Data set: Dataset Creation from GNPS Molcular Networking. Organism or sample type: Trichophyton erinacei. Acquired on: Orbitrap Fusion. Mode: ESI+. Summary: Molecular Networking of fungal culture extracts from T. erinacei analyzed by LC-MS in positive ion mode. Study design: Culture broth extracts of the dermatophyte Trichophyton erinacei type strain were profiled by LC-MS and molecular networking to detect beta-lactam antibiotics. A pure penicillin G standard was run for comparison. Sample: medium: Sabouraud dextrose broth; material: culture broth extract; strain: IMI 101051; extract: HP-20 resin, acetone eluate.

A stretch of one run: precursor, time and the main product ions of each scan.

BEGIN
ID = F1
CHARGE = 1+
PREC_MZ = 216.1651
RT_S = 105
| m/z | int |
| ---: | ---: |
| 72.008 | 428 |
| 84.077 | 1000 |
| 85.059 | 81 |
| 96.052 | 79 |
| 99.090 | 70 |
| 114.085 | 118 |
| 126.108 | 128 |
| 127.091 | 76 |
| 138.113 | 120 |
| 156.075 | 305 |
| 180.045 | 164 |
| 188.100 | 75 |
| 198.105 | 735 |
| 199.086 | 77 |
END

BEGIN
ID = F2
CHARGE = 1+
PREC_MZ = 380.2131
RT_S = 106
| m/z | int |
| ---: | ---: |
| 195.129 | 849 |
| 196.116 | 75 |
| 290.166 | 217 |
| 292.139 | 77 |
| 306.152 | 1000 |
| 307.145 | 228 |
| 320.210 | 238 |
| 332.169 | 73 |
| 344.154 | 306 |
| 345.142 | 106 |
| 350.179 | 116 |
| 353.175 | 70 |
| 362.159 | 426 |
| 363.141 | 164 |
END

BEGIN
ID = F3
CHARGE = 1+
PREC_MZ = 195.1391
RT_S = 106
| m/z | int |
| ---: | ---: |
| 70.036 | 65 |
| 98.101 | 186 |
| 125.095 | 208 |
| 166.218 | 143 |
| 167.139 | 1000 |
| 168.105 | 104 |
END

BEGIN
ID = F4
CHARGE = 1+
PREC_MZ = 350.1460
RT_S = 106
| m/z | int |
| ---: | ---: |
| 149.976 | 59 |
| 195.155 | 46 |
| 247.145 | 1000 |
| 248.159 | 50 |
| 253.071 | 796 |
| 275.168 | 88 |
| 282.219 | 87 |
| 332.072 | 211 |
END

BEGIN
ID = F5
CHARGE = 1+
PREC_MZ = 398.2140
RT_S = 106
| m/z | int |
| ---: | ---: |
| 287.119 | 46 |
| 350.155 | 1000 |
| 351.171 | 91 |
| 362.203 | 113 |
| 380.186 | 281 |
END

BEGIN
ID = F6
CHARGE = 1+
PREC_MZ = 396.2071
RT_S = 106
| m/z | int |
| ---: | ---: |
| 281.067 | 66 |
| 336.347 | 58 |
| 348.144 | 1000 |
| 349.055 | 64 |
| 360.136 | 196 |
| 378.194 | 588 |
| 379.213 | 115 |
END

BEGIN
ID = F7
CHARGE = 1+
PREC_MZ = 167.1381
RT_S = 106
| m/z | int |
| ---: | ---: |
| 70.076 | 354 |
| 97.115 | 200 |
| 98.095 | 1000 |
| 139.092 | 54 |
| 150.088 | 82 |
END

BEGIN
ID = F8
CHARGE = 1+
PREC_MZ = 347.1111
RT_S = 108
| m/z | int |
| ---: | ---: |
| 184.973 | 128 |
| 203.153 | 141 |
| 257.053 | 97 |
| 280.135 | 178 |
| 281.199 | 386 |
| 287.188 | 187 |
| 298.106 | 224 |
| 299.138 | 123 |
| 311.099 | 119 |
| 319.061 | 248 |
| 328.198 | 388 |
| 329.156 | 1000 |
| 330.061 | 370 |
| 331.020 | 162 |
END

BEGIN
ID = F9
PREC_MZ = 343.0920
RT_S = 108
| m/z | int |
| ---: | ---: |
| 236.075 | 104 |
| 254.120 | 176 |
| 259.066 | 88 |
| 288.973 | 124 |
| 294.068 | 85 |
| 295.029 | 124 |
| 297.118 | 86 |
| 298.117 | 137 |
| 307.118 | 205 |
| 314.214 | 103 |
| 315.161 | 136 |
| 324.242 | 635 |
| 325.115 | 1000 |
| 326.131 | 199 |
END

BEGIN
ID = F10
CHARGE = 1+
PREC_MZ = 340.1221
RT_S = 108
| m/z | int |
| ---: | ---: |
| 155.081 | 91 |
| 178.112 | 97 |
| 196.093 | 113 |
| 226.988 | 106 |
| 250.162 | 100 |
| 266.985 | 86 |
| 292.051 | 129 |
| 293.107 | 303 |
| 294.121 | 133 |
| 295.156 | 148 |
| 304.086 | 277 |
| 305.030 | 129 |
| 322.113 | 1000 |
| 323.114 | 992 |
END

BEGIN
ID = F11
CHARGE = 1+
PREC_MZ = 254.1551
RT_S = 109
| m/z | int |
| ---: | ---: |
| 194.207 | 542 |
| 195.119 | 1000 |
| 196.119 | 96 |
| 212.216 | 41 |
| 237.149 | 300 |
END

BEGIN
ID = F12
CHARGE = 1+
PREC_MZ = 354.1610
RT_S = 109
| m/z | int |
| ---: | ---: |
| 210.204 | 165 |
| 238.060 | 132 |
| 240.113 | 380 |
| 284.081 | 233 |
| 306.145 | 208 |
| 307.122 | 125 |
| 308.133 | 134 |
| 309.222 | 212 |
| 318.143 | 241 |
| 325.181 | 167 |
| 326.165 | 144 |
| 335.136 | 460 |
| 336.122 | 1000 |
| 337.115 | 261 |
END
